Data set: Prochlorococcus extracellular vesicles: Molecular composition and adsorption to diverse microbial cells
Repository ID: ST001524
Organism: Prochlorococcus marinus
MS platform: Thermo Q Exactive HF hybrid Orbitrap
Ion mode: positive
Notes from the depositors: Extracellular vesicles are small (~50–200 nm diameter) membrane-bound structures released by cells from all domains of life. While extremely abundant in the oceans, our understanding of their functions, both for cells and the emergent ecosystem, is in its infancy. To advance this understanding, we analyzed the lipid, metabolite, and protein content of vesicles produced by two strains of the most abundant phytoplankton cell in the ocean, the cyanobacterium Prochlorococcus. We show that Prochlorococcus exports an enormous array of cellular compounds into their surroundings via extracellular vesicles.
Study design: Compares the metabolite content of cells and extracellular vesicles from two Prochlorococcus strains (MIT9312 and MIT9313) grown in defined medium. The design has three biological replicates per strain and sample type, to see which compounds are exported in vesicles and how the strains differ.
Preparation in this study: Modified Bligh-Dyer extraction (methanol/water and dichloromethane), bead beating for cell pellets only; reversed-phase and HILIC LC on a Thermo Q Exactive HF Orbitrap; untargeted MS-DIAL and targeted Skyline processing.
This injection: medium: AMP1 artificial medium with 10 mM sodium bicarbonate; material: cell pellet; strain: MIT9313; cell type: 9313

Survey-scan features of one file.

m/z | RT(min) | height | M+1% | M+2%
137.071 | 2.70 | 1.1e5 | - | -
226.211 | 2.70 | 1.0e5 | - | -
395.004 | 2.70 | 9.2e4 | - | -
152.071 | 2.70 | 8.6e4 | - | -
192.062 | 2.71 | 1.8e5 | - | -
186.222 | 2.71 | 1.5e5 | - | -
445.165 | 2.71 | 1.3e5 | - | -
214.099 | 2.71 | 1.0e5 | - | -
352.201 | 2.71 | 8.6e4 | - | -
151.087 | 2.73 | 1.2e5 | - | -
120.973 | 2.73 | 1.2e5 | - | -
205.063 | 2.73 | 8.3e4 | - | -
128.119 | 2.73 | 8.0e4 | - | -
273.148 | 2.73 | 7.0e4 | - | -
165.071 | 2.75 | 2.3e5 | - | -
186.944 | 2.75 | 2.1e5 | - | -
181.031 | 2.75 | 1.1e5 | - | -
354.051 | 2.75 | 1.1e5 | - | -
129.077 | 2.75 | 1.0e5 | - | -
271.104 | 2.75 | 7.6e4 | - | -
166.071 | 2.75 | 6.8e4 | - | -
155.129 | 2.76 | 9.7e4 | - | -
98.097 | 2.76 | 7.3e4 | - | -
221.129 | 2.76 | 6.9e4 | - | -
182.129 | 2.76 | 6.7e4 | - | -
147.055 | 2.78 | 5.1e5 | - | -
156.042 | 2.78 | 2.1e5 | - | -
452.147 | 2.78 | 2.0e5 | - | -
528.124 | 2.78 | 1.9e5 | - | -
155.081 | 2.78 | 1.2e5 | - | -
223.192 | 2.78 | 1.1e5 | - | -
169.126 | 2.78 | 9.5e4 | - | -
143.154 | 2.78 | 8.6e4 | - | -
247.167 | 2.78 | 8.1e4 | - | -
98.061 | 2.78 | 7.9e4 | - | -
156.113 | 2.78 | 7.4e4 | - | -
119.061 | 2.78 | 7.1e4 | - | -
213.123 | 2.78 | 6.8e4 | - | -
197.103 | 2.78 | 6.5e4 | - | -
391.094 | 2.79 | 7.7e5 | - | -
204.059 | 2.79 | 6.7e5 | - | -
163.033 | 2.79 | 4.6e5 | - | -
190.098 | 2.79 | 3.3e5 | - | -
269.995 | 2.79 | 3.3e5 | - | -
105.043 | 2.79 | 2.7e5 | - | -
170.154 | 2.79 | 2.5e5 | - | -
446.071 | 2.79 | 2.4e5 | - | -
309.041 | 2.79 | 2.0e5 | - | -
140.068 | 2.79 | 1.8e5 | - | -
189.053 | 2.79 | 1.6e5 | - | -
144.113 | 2.79 | 1.6e5 | - | -
84.056 | 2.79 | 1.5e5 | - | -
121.076 | 2.79 | 1.5e5 | - | -
183.039 | 2.79 | 1.4e5 | - | -
184.108 | 2.79 | 1.3e5 | - | -
230.175 | 2.79 | 1.2e5 | - | -
111.075 | 2.79 | 1.2e5 | - | -
229.141 | 2.79 | 1.2e5 | - | -
206.025 | 2.79 | 1.2e5 | - | -
185.115 | 2.79 | 1.1e5 | - | -
176.093 | 2.79 | 1.1e5 | - | -
198.124 | 2.79 | 1.1e5 | - | -
161.082 | 2.79 | 1.0e5 | - | -
490.966 | 2.79 | 1.0e5 | - | -
114.103 | 2.79 | 9.8e4 | - | -
179.027 | 2.79 | 9.7e4 | - | -
205.108 | 2.79 | 9.7e4 | - | -
89.071 | 2.79 | 9.4e4 | - | -
210.197 | 2.79 | 9.4e4 | - | -
449.070 | 2.79 | 9.4e4 | - | -
126.078 | 2.79 | 9.1e4 | - | -
524.229 | 2.79 | 8.7e4 | - | -
166.082 | 2.79 | 8.5e4 | - | -
218.175 | 2.79 | 8.0e4 | - | -
238.065 | 2.79 | 7.9e4 | - | -
275.110 | 2.79 | 7.9e4 | - | -
103.132 | 2.79 | 7.7e4 | - | -
176.071 | 2.79 | 7.2e4 | - | -
183.088 | 2.79 | 6.6e4 | - | -
425.979 | 2.81 | 1.6e5 | - | -
96.064 | 2.81 | 8.1e4 | - | -
168.138 | 2.81 | 7.4e4 | - | -
137.090 | 2.81 | 7.4e4 | - | -
253.128 | 2.82 | 1.3e5 | - | -
94.546 | 2.82 | 9.8e4 | - | -
140.682 | 2.82 | 8.2e4 | - | -
163.123 | 2.84 | 1.6e5 | - | -
463.163 | 2.84 | 6.8e4 | - | -
119.082 | 2.86 | 7.3e5 | - | -
270.155 | 2.86 | 1.2e5 | - | -
161.999 | 2.86 | 7.3e4 | - | -
405.200 | 2.87 | 1.8e5 | - | -
590.020 | 2.87 | 7.9e4 | - | -
124.112 | 2.89 | 1.9e5 | - | -
103.098 | 2.89 | 9.3e4 | - | -
232.963 | 2.90 | 6.6e4 | - | -
88.051 | 2.92 | 4.3e5 | - | -
142.119 | 2.94 | 1.9e5 | - | -
105.066 | 2.94 | 6.7e4 | - | -
122.547 | 2.95 | 7.4e4 | - | -
